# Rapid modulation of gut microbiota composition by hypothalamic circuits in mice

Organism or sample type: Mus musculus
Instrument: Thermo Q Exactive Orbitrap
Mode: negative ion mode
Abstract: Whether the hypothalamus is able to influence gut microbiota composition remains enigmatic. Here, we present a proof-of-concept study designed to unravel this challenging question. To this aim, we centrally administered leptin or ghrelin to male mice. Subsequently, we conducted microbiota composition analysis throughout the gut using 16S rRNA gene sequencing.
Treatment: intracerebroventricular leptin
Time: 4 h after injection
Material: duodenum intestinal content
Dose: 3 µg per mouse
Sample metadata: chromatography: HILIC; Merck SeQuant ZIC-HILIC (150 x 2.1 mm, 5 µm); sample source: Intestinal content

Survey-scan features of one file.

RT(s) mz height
169 322.1332 9.0e4
169 287.0076 6.8e4
169 112.9910 6.6e4
169 91.0136 4.2e4
169 294.1016 3.8e4
172 215.1041 9.0e5
172 328.1878 8.8e5
172 443.1921 3.9e5
172 289.0862 3.7e5
172 336.1488 2.8e5
172 276.0544 2.3e5
172 429.1766 2.3e5
172 254.0492 2.2e5
172 268.9972 1.3e5
172 335.0231 1.2e5
172 250.0754 1.2e5
172 208.0458 1.1e5
172 364.1639 7.4e4
172 171.0786 4.5e4
172 109.0420 4.3e4
172 158.9921 4.2e4
172 121.0308 4.2e4
172 90.9931 3.9e4
175 245.0125 4.9e5
175 160.0376 3.9e5
175 401.1818 2.5e5
175 161.0417 1.9e5
175 210.0568 1.3e5
175 162.8402 7.7e4
175 160.8432 7.3e4
175 122.0010 6.2e4
175 490.2263 4.4e4
179 278.1066 6.4e5
179 103.0048 6.4e5
179 165.0237 5.4e5
179 159.0310 5.1e5
179 250.0393 2.4e5
179 273.1089 1.8e5
179 327.0871 1.1e5
179 197.9906 9.0e4
179 118.0174 8.1e4
179 145.0631 6.6e4
179 86.0014 5.0e4
179 126.9305 3.7e4
179 244.9857 3.6e4
182 133.9930 4.4e5
182 303.0026 4.1e5
182 182.9818 3.9e5
182 111.9765 2.9e5
182 224.8038 2.0e5
182 441.1766 1.5e5
182 610.2744 1.1e5
182 91.0102 8.4e4
182 136.0528 4.6e4
185 318.9321 4.8e5
185 193.0362 2.6e5
185 624.2529 2.4e5
185 79.9578 2.3e5
185 332.9478 1.3e5
185 309.9583 1.1e5
185 115.9220 4.0e4
188 126.9114 3.1e5
188 126.9104 2.4e5
188 226.8018 1.1e5
192 182.9977 2.5e5
195 223.0650 9.1e5
195 261.0072 6.9e5
195 91.9907 2.1e5
195 373.1735 2.1e5
195 433.2082 1.2e5
195 409.1497 1.2e5
195 305.0814 8.5e4
198 378.1596 8.8e5
198 246.9922 8.8e5
198 128.0705 7.6e5
198 527.2674 7.6e5
198 245.0127 6.3e5
198 134.8959 4.3e5
198 400.1077 4.0e5
198 556.3324 3.6e5
198 334.1332 3.5e5
198 323.0597 3.5e5
198 285.9847 2.4e5
198 128.3212 2.0e5
198 390.1595 1.9e5
198 160.0626 1.7e5
198 332.1177 1.6e5
198 144.9930 1.4e5
198 179.0394 9.7e4
198 721.4826 7.3e4
198 137.0257 6.6e4
198 92.9755 5.4e4
201 510.2879 8.8e5
201 318.1020 7.6e5
201 695.4684 6.3e5
201 133.0155 5.8e5
201 723.4990 5.8e5
201 164.9873 5.5e5
201 554.3167 5.1e5
201 210.0085 5.0e5
